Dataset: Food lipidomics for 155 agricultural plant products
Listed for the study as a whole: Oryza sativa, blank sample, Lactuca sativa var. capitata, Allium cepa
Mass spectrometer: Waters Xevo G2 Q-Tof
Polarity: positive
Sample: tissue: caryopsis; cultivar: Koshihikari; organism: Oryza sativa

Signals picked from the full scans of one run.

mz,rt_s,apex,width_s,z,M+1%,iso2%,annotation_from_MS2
170.129,6,1.9e3,7,-,-,-,
279.158,7,1.9e3,4,-,-,-,
173.078,16,3.5e3,3,-,-,-,
301.142,16,2.3e3,3,-,-,-,
140.067,16,2.0e3,4,-,-,-,
118.087,16,2.7e4,4,1,8,-,
129.054,16,4.8e3,4,1,5,-,
279.158,16,4.6e3,4,1,16,-,
365.105,16,3.7e3,6,1,14,-,
130.160,16,3.0e3,5,-,-,-,
140.072,16,2.3e3,3,-,-,-,
151.098,17,7.8e3,4,-,-,-,
157.085,17,4.6e3,3,-,-,-,
195.126,17,2.3e3,5,-,-,-,
225.111,17,2.5e3,5,-,-,-,
193.143,18,2.1e3,5,-,-,-,
197.119,19,1.9e3,7,-,-,-,
172.134,20,2.7e3,6,-,-,-,
260.149,21,2.2e3,3,-,-,-,
171.149,22,4.5e3,6,-,-,-,
169.087,22,2.8e3,42,-,-,-,
163.134,22,2.5e3,4,-,-,-,
200.167,22,2.4e3,6,-,-,-,
226.180,23,8.3e3,7,1,19,-,
214.183,23,2.2e3,5,-,-,-,
244.191,23,6.1e3,7,-,-,-,
205.144,24,3.6e3,6,-,-,-,
228.196,27,3.7e4,7,1,16,-,
195.137,27,2.0e3,8,-,-,-,
146.981,34,2.2e3,25,-,-,-,
169.089,34,2.1e3,3,-,-,-,
144.983,37,3.7e3,54,-,-,-,
211.134,40,2.3e3,8,-,-,-,
211.131,42,2.2e3,1,-,-,-,
256.227,44,2.2e3,6,-,-,-,
315.196,45,5.9e3,8,-,-,-,
332.221,46,2.7e3,7,-,-,-,
279.160,49,2.6e3,1,-,-,-,
211.134,55,2.4e3,101,1,18,-,
295.225,55,2.6e3,14,-,-,-,
227.128,57,3.1e3,16,-,-,-,
330.263,58,2.3e3,9,-,-,-,
337.232,60,3.0e3,1,-,-,-,
183.103,60,2.1e3,25,-,-,-,
297.242,62,2.2e3,4,1,24,-,
155.108,62,2.0e3,22,-,-,-,
229.145,64,2.0e3,3,-,-,-,
183.102,64,2.3e3,5,-,-,-,
353.268,70,2.2e3,7,-,-,-,
183.103,71,2.5e3,56,-,-,-,
277.214,72,2.6e3,2,-,-,-,
279.232,73,3.3e3,4,-,-,-,
277.217,73,3.2e3,6,-,-,-,
316.284,74,3.6e3,6,-,-,-,
169.087,75,2.7e3,42,-,-,-,
147.932,75,1.9e3,10,-,-,-,
267.165,76,2.0e3,2,-,-,-,
298.275,77,8.8e3,7,-,-,-,
280.266,78,1.9e3,4,-,-,-,
267.173,78,3.6e3,6,-,-,-,
279.160,78,1.1e4,8,-,-,-,
299.273,79,2.4e3,3,-,-,-,
228.197,79,1.9e3,19,-,-,-,
149.025,79,7.1e3,8,-,-,-,
205.087,79,4.1e3,8,-,-,-,
281.249,81,2.2e3,5,-,-,-,
280.163,82,2.1e3,9,-,-,-,
468.308,82,5.0e4,6,1,27,4,LPC 14:0; C22H46NO7P [M+H]+
518.324,84,1.0e4,7,-,-,-,LPC 18:3; C26H48NO7P [M+H]+
277.216,88,9.6e3,10,1,21,-,
269.248,88,2.1e3,40,1,25,-,
279.232,90,4.2e4,7,1,20,-,
318.300,90,1.2e4,6,-,-,-,
319.225,90,8.5e3,6,1,22,-,
494.322,91,2.4e3,9,-,-,-,
295.228,92,2.0e4,8,1,21,-,
317.208,92,4.8e3,9,1,25,-,
205.086,93,2.2e3,8,-,-,-,
228.200,95,2.0e3,29,-,-,-,
696.416,100,5.5e3,4,-,-,-,
701.371,100,5.3e3,5,-,-,-,
520.339,102,4.4e5,5,1,30,6,LPC 18:2; C26H50NO7P [M+H]+
542.322,102,1.2e4,4,1,28,-,
1039.663,102,3.4e3,4,-,-,-,
558.293,102,3.0e3,4,-,-,-,
500.271,104,2.9e3,4,-,-,-,
279.232,107,3.7e4,7,1,21,-,
297.242,108,4.1e4,7,1,21,4,
319.225,108,8.7e3,7,-,-,-,
335.200,108,3.4e3,8,-,-,-,
171.102,108,2.5e3,7,-,-,-,
328.284,108,2.0e3,9,1,32,-,
504.322,112,1.3e4,4,1,28,-,
454.288,112,3.2e3,6,-,-,-,
677.364,113,1.9e3,5,-,-,-,
496.338,113,6.4e5,5,1,27,5,C24H51NO7P+
518.320,113,1.5e4,5,1,27,-,C24H50NNaO7P+
534.294,113,5.1e3,7,-,-,-,
535.365,116,1.9e3,4,-,-,-,
539.319,117,5.1e3,7,-,-,-,
454.292,118,2.0e4,7,1,24,-,LPE 16:0; C21H44NO7P [M+H]+
476.278,118,1.9e3,8,-,-,-,
311.293,119,2.4e3,19,1,29,-,
522.354,122,1.4e5,5,1,30,7,LPC 18:1; C26H52NO7P [M+H]+
544.335,122,4.6e3,5,-,-,-,
375.251,122,2.3e3,5,-,-,-,
353.269,122,2.5e3,8,1,34,-,
480.309,124,4.8e3,5,-,-,-,
321.241,124,4.1e3,6,1,17,-,
510.363,125,2.3e4,5,1,25,-,
281.248,125,1.6e4,5,-,-,-,
299.258,125,1.3e4,5,1,17,-,
515.318,125,1.2e4,5,1,31,-,
263.238,125,7.2e3,5,-,-,-,
531.293,125,3.9e3,5,-,-,-,
341.306,125,2.6e3,5,-,-,-,
228.197,127,1.9e3,13,-,-,-,
324.290,129,2.3e4,5,1,23,-,
336.324,129,3.1e3,6,-,-,-,
566.381,131,5.1e5,4,1,30,7,
588.363,131,1.2e4,3,1,27,-,
604.339,131,3.6e3,4,-,-,-,
352.320,132,3.7e3,7,-,-,-,
260.153,132,1.9e3,3,-,-,-,
280.264,134,3.5e3,3,-,-,-,
372.310,141,3.7e4,4,1,24,-,
377.266,141,3.7e4,5,1,22,-,
355.284,141,3.1e4,5,1,24,-,
263.237,141,1.3e4,4,-,-,-,
337.274,141,7.2e3,7,1,26,-,
393.237,141,5.2e3,7,-,-,-,
245.226,141,3.6e3,5,-,-,-,
300.290,141,2.6e3,6,-,-,-,
170.129,141,2.0e3,50,-,-,-,
524.370,145,2.2e4,4,1,27,7,LPC 18:0; C26H54NO7P [M+H]+
256.263,145,4.9e3,4,-,-,-,
326.306,148,5.3e3,3,1,23,-,
279.162,148,2.4e3,2,-,-,-,
211.134,149,2.0e3,2,-,-,-,
183.103,150,1.9e3,44,1,17,-,
279.159,150,2.7e3,13,-,-,-,
228.197,151,2.0e3,10,-,-,-,
331.283,153,9.3e3,3,1,21,4,
348.311,153,3.3e3,3,-,-,-,
683.544,153,3.1e3,4,-,-,-,
282.279,154,2.3e4,3,1,24,-,
353.266,154,1.6e4,3,1,20,-,
369.240,154,2.3e3,4,-,-,-,
313.272,154,2.3e3,4,-,-,-,
363.308,157,1.9e3,2,-,-,-,
339.288,159,3.8e3,5,1,18,-,
279.161,159,2.4e3,5,-,-,-,
379.282,160,2.4e4,4,1,16,4,
357.299,160,2.0e4,4,1,22,-,
374.327,160,1.3e4,3,1,25,-,
380.283,160,5.0e3,5,1,20,-,
735.571,160,3.4e3,3,1,56,-,
395.255,160,3.2e3,5,1,24,-,
363.309,161,1.9e3,4,-,-,-,
149.932,164,3.0e3,5,-,-,-,
188.959,165,2.4e3,4,-,-,-,
298.274,165,9.5e3,3,-,-,-,
303.229,165,2.3e3,4,-,-,-,
190.959,165,2.2e3,5,-,-,-,
147.933,166,3.1e3,5,-,-,-,
408.305,166,2.3e3,2,-,-,-,
444.378,166,3.3e3,2,1,29,-,
228.197,167,1.1e4,4,1,16,-,
227.129,168,3.3e3,108,-,-,-,
384.346,168,2.0e3,9,-,-,-,
211.131,169,1.9e3,4,-,-,-,
170.130,175,2.0e3,31,-,-,-,
244.191,175,2.7e3,2,-,-,-,
228.196,176,7.4e3,4,-,-,-,
284.295,177,8.5e3,3,1,19,-,
310.310,181,3.4e3,3,-,-,-,
227.128,181,2.7e3,24,-,-,-,
169.087,181,2.8e3,51,-,-,-,
300.288,184,2.9e3,3,1,15,-,
188.960,186,2.2e3,5,-,-,-,
342.340,191,2.5e3,3,-,-,-,
325.309,191,2.4e3,2,-,-,-,
429.240,191,3.8e3,8,1,25,-,
423.325,192,1.4e4,3,1,36,-,
413.265,192,8.9e3,9,1,25,5,
415.358,192,3.5e3,5,-,-,-,
799.575,192,3.0e3,6,1,23,-,
798.564,192,2.4e3,6,-,-,-,
803.535,192,2.0e3,6,1,34,-,
442.338,192,1.9e3,3,-,-,-,
391.283,193,1.3e5,9,1,29,4,
149.024,193,1.0e4,9,-,-,-,
279.159,193,8.7e3,11,1,21,-,
798.585,193,4.3e3,9,-,-,-,
167.035,193,3.3e3,8,-,-,-,
449.336,193,2.9e3,9,-,-,-,
261.148,194,2.1e3,8,-,-,-,
436.343,195,2.0e3,10,-,-,-,
371.313,196,1.0e4,7,1,28,-,
601.424,198,6.4e3,3,-,-,-,
407.367,198,5.3e3,5,1,32,-,
429.371,201,1.3e4,4,1,29,5,
580.459,202,4.0e3,4,1,45,-,
585.411,202,5.1e3,4,1,31,-,
383.364,202,2.2e3,4,-,-,-,
395.366,203,1.9e3,4,-,-,-,
592.455,204,4.7e3,5,1,44,-,
597.412,204,4.3e3,5,-,-,-,
227.130,205,2.2e3,25,-,-,-,
338.341,206,1.2e5,5,1,26,3,
594.473,209,2.4e4,6,-,-,-,C35H64NO6+
599.429,209,1.0e4,8,1,33,9,
397.383,209,9.2e3,8,-,-,-,
419.316,212,3.5e4,13,1,32,-,
441.300,212,2.0e3,9,1,33,-,
410.319,214,2.1e4,5,1,29,-,
517.224,214,5.5e3,5,-,-,-,
399.347,217,8.9e3,14,1,27,-,
416.374,218,2.6e3,8,-,-,-,
413.364,220,2.8e3,4,-,-,-,
488.394,222,1.1e4,6,-,-,-,
608.466,222,2.9e3,5,-,-,-,
461.360,222,2.0e3,3,-,-,-,
456.404,223,5.7e3,3,-,-,-,
424.334,223,1.1e4,6,1,39,-,
531.238,223,2.8e3,3,1,29,-,
423.326,225,8.5e3,4,-,-,-,
716.520,226,2.8e3,5,1,46,-,
633.451,228,5.8e3,5,1,37,11,
340.359,228,6.3e3,4,1,27,-,
615.496,228,5.6e3,7,1,38,13,
655.489,228,3.3e3,6,-,-,-,
616.497,229,2.8e3,6,1,26,-,
650.534,229,7.6e3,7,1,50,15,
852.557,230,1.4e4,4,1,48,-,PI 34:2; C43H79O13P [M+NH4]+
857.511,230,4.3e3,4,1,58,-,
780.554,230,4.0e3,4,-,-,-,
835.535,230,3.7e3,6,1,61,-,
429.373,231,2.1e4,4,1,26,5,
730.535,232,5.2e3,4,-,-,-,
878.577,234,5.4e3,4,-,-,-,
883.528,234,1.9e3,5,-,-,-,
427.377,235,3.6e4,5,1,29,-,
444.404,235,1.5e4,6,1,29,-,
485.431,235,3.4e3,6,-,-,-,
648.521,235,2.2e3,8,-,-,-,
449.354,235,2.1e3,8,-,-,-,
594.506,236,5.8e3,5,1,36,-,
447.342,236,3.4e3,5,1,45,-,
764.544,236,2.7e3,5,-,-,-,
228.195,238,2.0e3,9,-,-,-,
591.496,238,4.8e3,6,-,-,-,
631.489,238,2.9e3,5,-,-,-,
531.407,239,2.9e3,3,1,34,-,
756.553,239,2.8e3,4,1,54,-,
626.534,240,3.8e3,6,-,-,-,
958.643,240,5.1e3,4,1,62,20,
963.602,240,5.0e3,4,1,46,13,
423.325,241,4.1e3,3,-,-,-,
657.509,241,2.6e3,4,1,32,-,
227.128,241,2.3e3,47,-,-,-,
617.513,242,7.0e3,6,1,37,-,
706.534,242,4.3e3,5,1,51,-,
652.550,242,6.1e3,6,1,45,13,
445.365,242,2.3e3,3,1,44,-,
782.567,243,8.7e4,5,1,51,14,
516.426,243,9.1e3,4,1,30,-,
854.573,243,7.5e3,4,1,48,13,
837.551,243,2.3e3,5,-,-,-,
592.498,244,3.0e3,9,-,-,-,
655.492,246,2.9e3,6,1,43,-,
650.535,247,1.6e4,8,1,49,-,C39H72NO6+
732.552,247,5.6e3,6,1,37,7,
740.519,248,1.1e4,4,1,50,-,PE 36:4; C41H74NO8P [M+H]+
592.492,249,4.5e3,6,1,39,-,
786.573,249,4.1e3,5,-,-,-,
570.505,249,1.9e3,3,-,-,-,
633.452,249,4.5e3,4,1,36,-,
171.149,250,2.2e3,3,-,-,-,
939.601,251,4.9e3,4,1,42,14,
934.648,252,7.0e3,3,1,35,-,
596.524,252,4.3e3,5,1,50,-,
758.569,253,1.2e5,6,1,49,12,PC 34:2; C42H80NO8P [M+H]+
399.360,253,1.4e4,4,-,-,-,
780.549,253,4.1e3,4,-,-,-,
560.505,253,2.6e3,5,-,-,-,
279.160,253,2.5e3,79,-,-,-,
580.530,253,2.4e3,4,-,-,-,
409.381,255,4.1e3,6,-,-,-,
444.417,255,3.5e3,7,1,29,-,
961.666,255,2.1e3,6,-,-,-,
742.586,256,3.1e3,5,-,-,-,
411.362,257,1.3e4,6,1,29,-,
960.676,257,2.4e3,9,-,-,-,
784.585,258,1.7e5,6,1,50,14,
716.522,258,2.0e4,5,1,52,-,PE 34:2; C39H74NO8P [M+H]+
626.538,258,8.1e3,11,1,39,11,
806.562,258,5.0e3,5,1,51,-,
652.551,260,1.7e4,9,1,47,14,
796.585,260,4.4e3,5,1,61,-,
657.503,262,2.1e3,9,1,49,-,
413.377,264,3.4e4,6,1,37,-,
742.537,264,1.3e4,7,-,-,-,PE 36:3; C41H76NO8P [M+H]+
556.531,264,3.9e3,6,1,35,-,
734.568,266,1.5e4,6,1,51,-,
594.508,266,5.1e3,8,-,-,-,
630.509,266,2.8e3,5,1,53,-,
777.547,266,2.5e3,7,-,-,-,
772.592,268,8.6e3,6,1,49,8,
544.453,268,2.6e3,3,-,-,-,
760.584,269,1.5e5,6,1,47,12,PC 34:1; C42H82NO8P [M+H]+
409.379,269,2.5e3,8,1,30,-,
430.379,270,1.4e4,4,1,35,-,
429.372,270,8.8e3,7,-,-,-,
628.552,270,3.9e3,5,-,-,-,
580.493,270,2.0e3,4,-,-,-,
782.566,271,4.0e3,8,1,55,-,
444.416,272,3.8e3,4,-,-,-,
786.600,275,9.9e4,6,1,49,16,PC 36:2; C44H84NO8P [M+H]+
718.539,275,8.7e3,5,1,49,13,
808.580,275,3.0e3,7,1,68,22,
654.566,276,8.3e3,8,1,48,-,
427.377,276,2.4e3,27,-,-,-,
798.608,276,2.2e3,7,1,35,-,
576.499,279,7.0e3,6,-,-,-,
792.606,279,4.6e3,7,1,58,-,
581.454,279,3.5e3,7,-,-,-,
748.593,279,3.4e3,7,-,-,-,
582.457,279,2.5e3,8,-,-,-,
617.523,279,2.4e3,6,-,-,-,
792.575,279,2.0e3,8,-,-,-,
211.131,279,1.9e3,9,-,-,-,
770.612,280,2.8e4,5,1,37,11,C44H84NO9+
279.232,280,2.3e4,6,1,21,-,
744.560,280,3.9e3,6,1,56,7,
535.469,280,2.9e3,6,-,-,-,
632.525,283,5.8e4,5,1,46,11,DG 36:5; C39H66O5 [M+NH4]+
653.453,283,4.1e3,6,-,-,-,
637.480,284,7.4e3,7,1,47,19,
582.508,286,1.8e4,7,1,41,11,
228.197,286,2.0e3,140,-,-,-,
587.463,287,3.4e3,7,1,44,-,
561.488,289,1.6e4,5,1,41,9,
578.514,289,1.5e4,4,1,41,-,
543.479,289,1.9e3,4,-,-,-,
537.535,291,4.9e4,5,1,39,7,
595.587,291,4.2e3,5,-,-,-,
429.372,291,2.3e3,6,-,-,-,
409.382,295,6.2e4,5,1,35,-,C30H49+
191.181,295,3.1e3,5,-,-,-,
203.179,295,2.1e3,9,-,-,-,
608.523,296,2.7e4,9,1,44,9,
788.603,296,2.8e3,10,-,-,-,
788.618,297,4.6e3,11,1,53,12,
279.231,299,1.4e4,8,1,22,-,
634.539,301,6.1e5,8,1,43,11,
639.495,301,3.0e4,11,1,43,-,
675.564,301,1.6e4,8,1,52,-,
655.469,301,1.4e4,8,1,42,17,
648.554,301,6.0e3,8,1,49,18,
662.570,301,4.6e3,10,-,-,-,
750.626,301,2.4e3,10,-,-,-,
617.512,304,1.0e4,7,1,42,-,
383.367,305,2.4e4,7,1,26,-,
537.486,305,1.0e4,7,-,-,-,
599.503,305,9.9e3,7,-,-,-,
1194.877,305,5.7e3,5,1,53,16,
554.515,305,3.0e3,7,-,-,-,
423.398,307,5.7e4,7,1,30,-,
584.523,307,1.2e4,9,-,-,-,
409.382,309,2.6e4,7,1,36,-,
563.502,309,2.3e4,10,1,39,-,
580.529,309,1.5e4,7,1,31,-,
195.129,312,2.0e3,11,-,-,-,
680.476,313,1.9e4,6,-,-,-,
664.452,313,7.3e3,8,-,-,-,
610.539,315,6.2e5,7,1,40,9,DG 34:2; C37H68O5 [M+NH4]+
615.494,315,2.9e4,9,1,41,8,
651.567,315,1.3e4,9,1,57,-,C39H75N2O5+
397.382,315,1.0e4,11,1,30,-,
593.511,315,8.4e3,9,1,38,14,
313.275,315,8.0e3,11,-,-,-,
624.554,315,7.4e3,5,1,31,-,
337.273,315,5.7e3,11,1,23,-,
680.582,315,2.6e3,9,-,-,-,
565.566,319,4.2e4,6,1,38,-,
576.506,319,8.1e3,6,-,-,-,
339.289,319,5.1e3,8,-,-,-,
725.429,319,2.2e3,6,-,-,-,
636.555,321,9.9e5,8,1,41,11,DG 36:3; C39H70O5 [M+NH4]+
677.581,321,2.1e4,10,1,60,14,C41H77N2O5+
423.397,321,1.8e4,8,1,33,-,
657.484,321,1.4e4,11,-,-,-,
664.590,321,5.0e3,8,-,-,-,
637.455,321,3.8e3,10,-,-,-,
634.483,321,2.1e3,8,-,-,-,
641.510,323,2.6e4,11,1,41,-,
659.487,323,2.7e3,10,1,29,-,
601.518,325,2.7e4,6,1,50,9,
844.683,328,9.7e3,5,1,50,14,
